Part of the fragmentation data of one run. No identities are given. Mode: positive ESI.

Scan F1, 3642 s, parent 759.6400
BEGIN PEAKS
184.004=999;
618.609=236;
741.695=161;
661.606=125
END PEAKS

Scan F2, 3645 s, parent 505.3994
BEGIN PEAKS
487.483=999;
460.315=472;
488.387=289;
447.250=252;
417.355=240;
283.098=219;
341.406=183;
445.427=129;
281.184=125;
459.411=116;
123.092=98;
489.364=95;
486.514=82;
461.384=75
END PEAKS

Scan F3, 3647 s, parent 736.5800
BEGIN PEAKS
183.989=999;
184.984=281;
612.608=280;
185.984=115
END PEAKS

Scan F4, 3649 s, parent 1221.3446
BEGIN PEAKS
1187.423=999;
1135.895=124;
1204.163=109;
327.075=100;
281.229=94;
635.787=87;
1171.337=87;
355.254=84;
1123.077=77;
566.477=76;
1205.827=70;
637.212=63;
295.114=56;
429.449=47
END PEAKS

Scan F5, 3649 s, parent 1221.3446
BEGIN PEAKS
1186.343=999;
282.080=202;
1185.265=174;
1163.079=165;
503.191=156;
992.965=116;
504.473=96;
371.243=93;
428.926=90;
947.296=78;
1026.193=73;
1203.245=70;
1134.045=60;
1175.885=51
END PEAKS

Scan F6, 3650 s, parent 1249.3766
BEGIN PEAKS
355.130=999;
429.222=822;
505.228=650;
504.169=541;
281.076=513;
1187.418=461;
341.105=452;
445.257=427;
447.173=416;
1186.706=276;
431.333=244;
577.009=212;
356.252=195;
503.164=169
END PEAKS

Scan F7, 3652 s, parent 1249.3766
BEGIN PEAKS
355.075=999;
503.138=775;
430.140=754;
429.182=645;
1186.437=544;
281.039=519;
504.118=458;
341.189=457;
356.217=454;
371.370=285;
267.085=198;
519.245=163;
445.144=163;
784.787=154
END PEAKS

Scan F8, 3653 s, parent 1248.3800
BEGIN PEAKS
429.081=999;
503.086=881;
355.098=872;
1185.155=399;
281.032=381;
371.153=272;
341.051=242;
294.987=236;
325.124=221;
842.540=203;
898.033=150;
414.976=122;
577.267=105;
1190.413=94
END PEAKS

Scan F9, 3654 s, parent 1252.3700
BEGIN PEAKS
1189.407=999;
356.151=635;
431.181=595;
1188.620=442;
505.303=433;
359.106=422;
430.096=401;
265.170=387;
340.893=365;
281.073=300;
355.237=265;
818.510=257;
593.236=243;
268.967=232
END PEAKS

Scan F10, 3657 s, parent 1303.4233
BEGIN PEAKS
997.960=999;
996.808=428;
833.614=246;
1228.355=228;
1268.664=223;
994.802=208;
1104.677=202;
1165.809=170;
689.450=160;
919.728=159;
623.620=153;
856.512=150;
629.938=140;
938.798=135
END PEAKS

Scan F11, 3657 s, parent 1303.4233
BEGIN PEAKS
996.816=999;
995.011=322;
1286.154=213;
834.807=205;
1241.156=153;
1043.934=152;
1141.119=151;
801.638=146;
595.242=145;
1012.756=144;
1150.305=143;
838.108=131;
978.630=120;
663.273=110
END PEAKS

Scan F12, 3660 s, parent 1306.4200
BEGIN PEAKS
1016.062=999;
1245.732=641;
1262.172=509;
999.978=488;
1189.169=462;
1186.101=458;
961.177=440;
1233.165=434;
485.242=414;
1287.781=289;
789.678=288;
1192.016=276;
1034.264=237;
746.429=86
END PEAKS

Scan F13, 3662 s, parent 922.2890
BEGIN PEAKS
837.734=999;
904.663=701;
445.107=677;
811.679=548;
354.978=536;
862.594=467;
371.078=415;
341.069=371;
429.035=328;
782.617=288;
903.930=277;
863.545=246;
305.977=240;
519.147=228
END PEAKS

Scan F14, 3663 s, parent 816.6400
BEGIN PEAKS
184.026=999;
185.025=203;
773.601=131;
757.704=75;
186.017=50;
675.671=42
END PEAKS

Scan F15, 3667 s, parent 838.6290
BEGIN PEAKS
653.593=999;
778.601=797;
183.972=579;
779.579=309;
654.581=121;
777.604=70;
791.567=65;
652.626=58;
780.648=55;
756.668=43
END PEAKS

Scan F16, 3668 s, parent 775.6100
BEGIN PEAKS
634.629=999;
184.037=229;
732.554=98;
651.658=86;
775.612=85;
633.677=78;
650.656=56;
731.592=53;
635.264=47;
184.987=44;
757.693=44
END PEAKS

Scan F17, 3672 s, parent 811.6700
BEGIN PEAKS
752.558=999;
184.033=977;
751.565=641;
793.724=231;
628.573=166;
627.572=93
END PEAKS

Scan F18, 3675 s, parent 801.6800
BEGIN PEAKS
183.969=999;
660.616=732;
783.698=207;
184.956=173;
185.983=59;
782.798=58;
758.552=56;
659.693=54;
742.542=50;
677.638=44
END PEAKS

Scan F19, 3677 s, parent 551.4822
BEGIN PEAKS
267.185=999;
495.270=208;
533.484=40
END PEAKS

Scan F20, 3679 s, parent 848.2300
BEGIN PEAKS
237.007=999;
788.641=867;
707.692=450;
789.603=390;
184.030=139;
311.093=134;
371.095=126;
355.012=115;
445.088=111;
429.074=95;
206.982=94;
706.942=85;
804.670=77;
385.053=65
END PEAKS

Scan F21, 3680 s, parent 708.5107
BEGIN PEAKS
495.266=999;
551.328=487;
184.073=204;
439.203=180;
607.391=106;
185.077=47
END PEAKS

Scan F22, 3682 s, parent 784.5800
BEGIN PEAKS
725.557=999;
643.613=306;
601.581=135;
724.716=89;
184.005=58
END PEAKS

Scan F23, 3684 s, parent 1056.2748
BEGIN PEAKS
355.027=999;
371.058=940;
445.123=833;
429.065=658;
341.096=464;
280.991=381;
267.044=272;
519.182=198;
324.987=177;
1037.888=171;
251.002=126;
503.156=111;
327.037=80;
371.735=71
END PEAKS

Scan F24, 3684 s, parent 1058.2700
BEGIN PEAKS
355.080=999;
371.143=617;
447.172=524;
356.109=485;
373.150=477;
446.158=446;
281.083=401;
357.108=360;
340.986=353;
429.088=322;
445.109=287;
430.089=245;
431.139=235;
251.009=210
END PEAKS

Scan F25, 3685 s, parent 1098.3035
BEGIN PEAKS
1081.223=999;
1040.067=601;
611.703=211;
1018.997=208;
1082.181=202;
1008.071=195;
1038.054=175;
1063.931=172;
836.012=169;
464.390=169;
813.646=164;
810.683=161;
629.751=148;
885.871=145
END PEAKS

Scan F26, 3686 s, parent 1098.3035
BEGIN PEAKS
1080.924=999;
1080.245=592;
1037.951=536;
835.800=512;
354.925=385;
814.206=357;
1038.876=348;
445.163=281;
1040.044=273;
993.979=245;
1063.062=230;
341.030=220;
840.906=209;
782.904=203
END PEAKS

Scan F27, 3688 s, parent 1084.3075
BEGIN PEAKS
1066.931=999;
1067.946=696;
697.404=349;
1025.572=322;
445.104=300;
459.318=289;
341.274=258;
355.069=244;
356.104=219;
1068.965=218;
371.016=211;
996.965=204;
507.366=199;
1027.098=197
END PEAKS

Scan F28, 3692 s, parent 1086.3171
BEGIN PEAKS
1038.265=999;
1052.224=390;
355.108=292;
356.078=284;
429.132=219;
503.219=178;
1037.305=132;
504.183=130;
430.195=125;
1069.134=124;
281.026=91;
282.033=82;
341.012=81;
342.104=59
END PEAKS

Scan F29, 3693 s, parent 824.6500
BEGIN PEAKS
683.618=999;
183.992=423;
765.572=171;
764.618=141;
684.313=42
END PEAKS

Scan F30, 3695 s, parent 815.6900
BEGIN PEAKS
183.972=999;
184.966=217;
797.738=191;
796.767=76;
185.976=62
END PEAKS

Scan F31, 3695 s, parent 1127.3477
BEGIN PEAKS
498.412=999;
963.108=332;
928.913=281;
1110.884=233;
503.181=216;
549.951=186;
835.649=181;
641.616=165;
1080.174=153;
803.928=149;
639.522=140;
924.325=139;
843.044=138;
699.665=136
END PEAKS

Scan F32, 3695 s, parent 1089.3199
BEGIN PEAKS
1040.150=999;
355.069=326;
1054.264=297;
357.043=181;
505.165=141;
431.139=139;
356.130=136;
504.109=133;
429.195=118;
503.130=74;
430.122=73;
282.037=65;
506.190=63;
283.091=59
END PEAKS

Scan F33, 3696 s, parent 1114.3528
BEGIN PEAKS
355.099=999;
429.062=494;
503.208=476;
1037.172=350;
281.045=334;
1051.434=184;
445.168=176;
371.100=160;
341.079=151;
248.968=87;
1097.410=78;
1096.275=63;
267.044=56;
519.381=56
END PEAKS

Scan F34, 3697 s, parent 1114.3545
BEGIN PEAKS
355.128=999;
1038.596=547;
503.107=481;
1053.434=459;
1039.308=446;
356.069=435;
281.074=410;
504.131=349;
357.119=341;
429.079=297;
430.083=275;
505.256=235;
282.114=231;
431.318=150
END PEAKS

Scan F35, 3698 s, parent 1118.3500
BEGIN PEAKS
632.734=999;
356.108=690;
614.696=667;
956.783=588;
357.148=582;
355.209=459;
1041.223=375;
264.252=354;
327.070=350;
1055.295=314;
431.967=230;
505.238=227;
1100.928=193;
995.008=190
END PEAKS

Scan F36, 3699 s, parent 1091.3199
BEGIN PEAKS
1042.248=999;
357.062=338;
1041.098=250;
1056.431=241;
431.178=220;
355.031=210;
604.798=150;
358.217=131;
1073.880=129;
429.026=124;
1072.895=121;
505.199=115;
605.709=79;
282.995=69
END PEAKS

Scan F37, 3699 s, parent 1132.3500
BEGIN PEAKS
646.834=999;
628.769=614;
970.768=289;
1073.071=272;
679.629=243;
635.550=232;
808.900=224;
1095.947=221;
503.276=216;
354.382=197;
636.686=191;
1113.987=173;
823.722=166;
837.981=157
END PEAKS

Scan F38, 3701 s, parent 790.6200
BEGIN PEAKS
184.073=999;
185.077=231;
186.078=105
END PEAKS

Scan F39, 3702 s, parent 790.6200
BEGIN PEAKS
183.980=999;
605.561=584;
184.989=341;
185.960=149;
772.744=122;
649.611=82;
747.596=48
END PEAKS

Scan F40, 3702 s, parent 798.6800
BEGIN PEAKS
780.737=999;
657.682=861;
184.031=464;
739.603=365;
618.673=143;
755.623=100;
615.705=45;
740.657=43;
636.637=40
END PEAKS

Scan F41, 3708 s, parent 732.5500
BEGIN PEAKS
184.019=999;
591.629=843;
393.300=140;
714.623=98;
392.325=85;
365.285=85;
394.306=79;
364.258=67;
366.290=61
END PEAKS

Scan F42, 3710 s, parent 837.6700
BEGIN PEAKS
777.698=999;
778.514=500;
776.995=124;
653.685=44
END PEAKS

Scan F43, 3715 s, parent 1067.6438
BEGIN PEAKS
899.457=999;
955.519=923;
843.394=875;
787.331=187;
1011.582=166
END PEAKS

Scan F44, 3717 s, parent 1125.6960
BEGIN PEAKS
1067.672=999;
1108.042=152;
1066.107=148;
1107.258=140;
752.853=69;
1079.977=68;
755.680=65;
835.780=64;
639.706=60;
836.793=57;
1064.753=52;
605.272=49;
1050.865=47;
955.902=47
END PEAKS

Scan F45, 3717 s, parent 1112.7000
BEGIN PEAKS
955.519=999;
899.457=760;
843.393=591;
1011.584=300;
958.042=62;
901.872=58;
435.963=58;
136.012=57;
806.468=55;
197.037=55;
436.109=54;
744.642=53;
943.733=53
END PEAKS

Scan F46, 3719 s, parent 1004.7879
BEGIN PEAKS
986.892=999;
942.034=524;
624.594=369;
625.655=367;
623.706=346;
599.640=280;
944.606=271;
437.089=260;
987.795=250;
969.127=208;
928.584=197;
723.694=164;
829.717=162;
881.814=150
END PEAKS

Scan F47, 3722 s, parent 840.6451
BEGIN PEAKS
655.601=999;
183.965=555;
780.623=133;
781.578=47
END PEAKS

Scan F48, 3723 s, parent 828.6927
BEGIN PEAKS
687.692=999;
769.585=473;
810.780=473;
785.607=374;
184.027=335;
643.673=111;
645.643=110;
686.666=109;
786.685=103;
770.596=101;
768.756=97;
819.876=87;
798.411=77;
685.723=76
END PEAKS

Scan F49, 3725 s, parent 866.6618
BEGIN PEAKS
184.007=999;
681.622=320;
784.679=52;
807.660=50;
808.681=46
END PEAKS

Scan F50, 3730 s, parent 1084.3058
BEGIN PEAKS
355.056=999;
371.170=914;
445.157=815;
1065.967=790;
341.041=396;
429.167=349;
1024.095=348;
600.638=337;
281.030=308;
1066.933=307;
628.567=271;
324.977=220;
266.946=202;
599.705=171
END PEAKS

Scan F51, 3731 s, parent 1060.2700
BEGIN PEAKS
371.121=999;
447.169=882;
373.178=860;
355.060=789;
357.056=761;
372.172=733;
431.027=709;
356.065=657;
267.000=491;
446.211=481;
342.045=451;
445.201=451;
342.985=442;
283.103=439
END PEAKS

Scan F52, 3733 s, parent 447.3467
BEGIN PEAKS
289.067=999;
141.051=651;
307.146=299;
99.104=163;
85.097=163;
148.987=43
END PEAKS

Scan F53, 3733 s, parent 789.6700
BEGIN PEAKS
184.016=999;
184.995=191;
771.715=120;
185.957=47
END PEAKS

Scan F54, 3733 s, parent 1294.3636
BEGIN PEAKS
1260.309=999;
429.062=506;
355.149=278;
1277.443=254;
1235.982=184;
1259.677=152;
1243.421=148;
430.266=140;
1154.046=140;
1255.763=129;
1096.726=117;
326.996=109;
356.093=101;
1121.199=95
END PEAKS

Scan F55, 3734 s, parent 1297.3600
BEGIN PEAKS
1262.420=999;
1261.192=245;
503.223=173;
355.110=168;
357.043=136;
505.036=117;
371.016=88;
677.326=86;
504.258=84;
1245.485=77;
1279.348=75;
431.061=74;
577.510=70;
429.090=59
END PEAKS

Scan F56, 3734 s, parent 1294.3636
BEGIN PEAKS
1259.450=999;
1258.608=275;
355.100=224;
340.988=132;
503.189=118;
429.032=92;
1257.548=76;
445.541=74;
281.083=74;
1277.076=59;
889.127=49;
1237.998=49;
369.013=47;
1243.227=46
END PEAKS

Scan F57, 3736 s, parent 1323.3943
BEGIN PEAKS
1261.348=999;
355.145=501;
429.167=417;
356.153=358;
1260.233=305;
1244.237=279;
505.232=251;
503.172=241;
341.166=239;
504.549=228;
1266.147=206;
357.203=192;
1245.353=176;
430.022=176
END PEAKS

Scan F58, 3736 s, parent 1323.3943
BEGIN PEAKS
355.077=999;
1260.335=829;
429.061=785;
430.167=699;
503.200=367;
1259.419=268;
356.083=236;
445.059=208;
890.533=206;
371.308=201;
504.095=193;
341.011=159;
342.106=130;
578.194=112
END PEAKS

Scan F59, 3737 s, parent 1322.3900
BEGIN PEAKS
1259.326=999;
429.107=927;
355.079=471;
503.209=396;
341.081=292;
445.165=258;
281.121=199;
371.150=122;
577.303=111;
325.116=109;
1118.914=100;
519.194=68;
327.113=64;
1258.170=63
END PEAKS

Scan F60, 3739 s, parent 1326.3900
BEGIN PEAKS
1262.978=999;
357.114=479;
429.397=421;
431.086=409;
355.118=400;
503.234=358;
430.201=333;
356.120=300;
341.078=298;
505.124=274;
1247.566=253;
445.237=233;
1260.986=189;
892.461=170
END PEAKS

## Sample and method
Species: Mus musculus
Acquired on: LTQ Orbitrap Velos
Preparation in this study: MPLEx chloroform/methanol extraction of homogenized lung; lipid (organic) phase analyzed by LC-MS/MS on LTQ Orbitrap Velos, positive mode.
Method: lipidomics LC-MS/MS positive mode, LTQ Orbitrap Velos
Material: lung
Time: 2 days
Dataset: Mouse lung lipidome response to a wild type infectious clone of H7N9 Influenza virus and mutants
